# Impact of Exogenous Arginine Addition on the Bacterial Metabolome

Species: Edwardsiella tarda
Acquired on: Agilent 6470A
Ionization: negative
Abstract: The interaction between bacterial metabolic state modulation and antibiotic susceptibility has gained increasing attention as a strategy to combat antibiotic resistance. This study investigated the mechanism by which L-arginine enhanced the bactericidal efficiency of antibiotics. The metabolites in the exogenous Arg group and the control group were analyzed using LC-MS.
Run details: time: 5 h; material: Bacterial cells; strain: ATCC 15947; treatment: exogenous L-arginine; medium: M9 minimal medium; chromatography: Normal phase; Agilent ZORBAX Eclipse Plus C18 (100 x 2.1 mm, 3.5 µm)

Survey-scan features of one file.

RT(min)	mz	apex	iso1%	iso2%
5.52	486.236	6.0e5	-	-
5.52	326.172	5.9e5	-	-
5.52	443.286	5.6e5	-	-
5.52	482.298	5.5e5	-	-
5.52	540.303	5.1e5	-	-
5.52	447.224	5.1e5	-	-
5.52	525.304	5.1e5	-	-
5.52	271.047	4.5e5	-	-
5.52	350.172	4.3e5	-	-
5.53	527.214	2.1e6	27	-
5.53	443.251	1.8e6	-	-
5.53	506.747	1.6e6	69	-
5.53	571.310	1.5e6	32	-
5.53	600.337	1.5e6	-	-
5.53	272.980	1.3e6	-	-
5.53	682.378	1.3e6	-	-
5.53	472.241	1.0e6	-	-
5.53	181.047	9.8e5	-	-
5.53	427.256	9.0e5	-	-
5.53	417.178	8.6e5	-	-
5.53	132.044	8.6e5	-	-
5.53	401.204	7.6e5	-	-
5.53	587.305	6.6e5	-	-
5.53	129.048	6.5e5	-	-
5.53	185.006	6.4e5	-	-
5.53	243.027	6.2e5	-	-
5.53	327.121	6.0e5	-	-
5.53	113.059	5.9e5	-	-
5.53	141.016	5.9e5	-	-
5.53	243.048	5.9e5	-	-
5.53	573.289	5.6e5	-	-
5.53	647.341	5.3e5	-	-
5.53	972.465	5.2e5	-	-
5.53	173.925	4.4e5	-	-
5.53	352.988	4.1e5	-	-
5.54	194.045	2.5e6	-	-
5.54	355.110	1.5e6	-	-
5.54	143.070	1.4e6	-	-
5.54	131.036	1.2e6	-	-
5.54	461.167	1.2e6	-	-
5.54	618.296	1.1e6	-	-
5.54	989.461	1.1e6	-	-
5.54	141.055	9.0e5	-	-
5.54	415.255	8.1e5	-	-
5.54	716.348	7.0e5	-	-
5.54	215.092	6.5e5	-	-
5.54	552.266	6.3e5	-	-
5.54	999.996	6.1e5	-	-
5.54	901.431	6.0e5	-	-
5.54	357.107	5.8e5	-	-
5.54	487.145	5.1e5	-	-
5.54	157.007	5.1e5	-	-
5.54	149.002	4.7e5	-	-
5.54	263.035	3.8e5	-	-
5.54	234.983	3.7e5	-	-
5.54	376.154	3.5e5	-	-
5.55	319.133	2.8e6	-	-
5.55	378.167	2.1e6	-	-
5.55	365.138	1.7e6	-	-
5.55	241.119	1.3e6	-	-
5.55	503.288	1.2e6	-	-
5.55	331.141	1.0e6	-	-
5.55	828.440	5.8e5	-	-
5.55	529.263	5.8e5	-	-
5.55	381.106	5.1e5	-	-
5.55	834.401	5.0e5	-	-
5.56	614.352	2.6e6	24	-
5.56	142.991	2.5e6	-	-
5.56	244.028	1.7e6	-	-
5.56	297.978	1.5e6	-	-
5.56	147.044	1.5e6	-	-
5.56	277.155	1.3e6	-	-
5.56	311.957	1.3e6	-	-
5.56	1117.518	1.1e6	52	-
5.56	622.357	1.0e6	-	-
5.56	1060.496	9.2e5	-	-
5.56	868.441	8.5e5	77	-
5.56	743.360	7.5e5	-	-
5.56	299.078	6.2e5	-	-
5.56	524.308	6.1e5	-	-
5.56	541.335	6.0e5	-	-
5.56	259.021	5.5e5	-	-
5.56	201.017	4.7e5	-	-
5.56	240.051	4.6e5	-	-
5.56	473.225	4.5e5	-	-
5.56	431.169	4.2e5	-	-
5.57	498.293	2.1e6	-	-
5.57	500.273	1.5e6	-	-
5.57	217.071	1.4e6	-	-
5.57	465.144	1.3e6	-	-
5.57	435.188	1.2e6	-	-
5.57	220.954	1.0e6	-	-
5.57	456.283	1.0e6	-	-
5.57	557.294	9.5e5	-	-
5.57	558.255	9.3e5	-	-
5.57	558.277	8.8e5	-	-
5.57	189.017	8.4e5	-	-
5.57	673.299	7.9e5	-	-
5.57	836.378	7.8e5	-	-
5.57	394.195	7.5e5	-	-
5.57	217.107	7.0e5	-	-
5.57	391.126	6.9e5	-	-
5.57	613.298	6.4e5	-	-
5.57	191.034	6.2e5	-	-
5.57	233.024	4.2e5	-	-
5.58	429.235	2.7e6	20	-
5.58	674.374	1.8e6	43	-
5.58	185.027	9.4e5	-	-
5.58	408.211	7.7e5	-	-
5.59	489.271	2.7e6	28	-
5.59	265.030	2.0e6	-	-
5.59	287.078	1.9e6	-	-
5.59	472.277	1.6e6	-	-
5.59	208.061	1.4e6	-	-
5.59	546.278	1.2e6	-	-
5.59	406.124	1.0e6	-	-
5.59	585.325	9.5e5	-	-
5.59	425.277	9.1e5	-	-
5.59	610.357	8.1e5	-	-
5.59	586.307	7.2e5	-	-
5.59	744.380	7.0e5	62	-
5.59	463.256	6.1e5	-	-
5.59	451.218	5.9e5	-	-
5.59	673.341	5.9e5	-	-
5.59	527.319	5.6e5	-	-
5.60	330.203	3.0e6	-	-
5.60	306.004	1.5e6	-	-
5.60	218.049	1.4e6	-	-
5.60	1071.536	1.1e6	-	-
5.60	319.983	1.1e6	-	-
5.60	180.066	1.0e6	-	-
5.60	544.262	9.7e5	-	-
5.60	485.272	9.4e5	-	-
5.60	187.013	9.3e5	-	-
5.60	101.060	9.1e5	-	-
5.60	259.013	9.0e5	-	-
5.60	500.309	8.8e5	-	-
5.60	502.288	8.5e5	-	-
5.60	241.108	8.3e5	-	-
5.60	508.238	8.2e5	-	-
5.60	153.018	8.0e5	-	-
5.60	1060.547	7.6e5	-	-
5.60	240.124	7.2e5	-	-
5.60	417.141	7.2e5	-	-
5.60	468.282	6.2e5	-	-
5.60	246.038	5.8e5	-	-
5.60	242.013	4.9e5	-	-
5.61	879.929	3.0e6	105	-
5.61	1153.552	2.8e6	49	-
5.61	300.192	2.6e6	-	-
5.61	315.085	2.4e6	-	-
5.61	399.261	1.5e6	-	-
5.61	657.346	1.5e6	-	-
5.61	344.219	1.2e6	-	-
5.61	445.209	1.1e6	-	-
5.61	247.003	9.2e5	-	-
5.61	463.220	9.1e5	-	-
5.61	1000.497	8.7e5	-	-
5.61	671.361	8.3e5	-	-
5.61	496.314	7.7e5	-	-
5.61	891.422	7.3e5	-	-
5.61	273.038	7.0e5	-	-
5.61	675.337	6.0e5	-	-
5.61	451.146	5.5e5	-	-
5.61	599.341	4.0e5	-	-
5.62	251.056	3.0e6	-	-
5.62	151.039	2.5e6	-	-
5.62	314.208	2.4e6	-	-
5.62	129.027	2.4e6	-	-
5.62	576.271	2.2e6	65	-
5.62	233.004	2.0e6	-	-
5.62	113.059	1.7e6	-	-
5.62	469.266	1.2e6	-	-
5.62	158.986	8.0e5	-	-
5.62	171.102	5.8e5	-	-
5.63	129.061	1.4e6	-	-
5.63	251.014	1.4e6	-	-
5.63	477.235	1.3e6	-	-
5.63	812.492	1.2e6	43	-
5.63	119.049	9.0e5	-	-
5.63	559.253	8.1e5	-	-
5.63	887.407	7.6e5	-	-
5.63	445.230	7.4e5	-	-
5.63	289.023	5.6e5	-	-
5.63	534.256	5.3e5	-	-
5.63	125.001	4.2e5	-	-
5.64	355.116	2.8e6	-	-
5.64	223.019	2.8e6	-	-
5.64	188.997	2.5e6	-	-
5.64	406.198	2.3e6	-	-
5.64	734.338	1.8e6	44	-
5.64	677.316	1.4e6	-	-
5.64	154.013	1.4e6	-	-
5.64	397.245	1.2e6	-	-
5.64	742.416	1.2e6	-	-
5.64	362.952	1.2e6	-	-
5.64	159.006	1.2e6	-	-
5.64	171.065	1.0e6	-	-
5.64	171.006	9.9e5	-	-
5.64	207.008	8.9e5	-	-
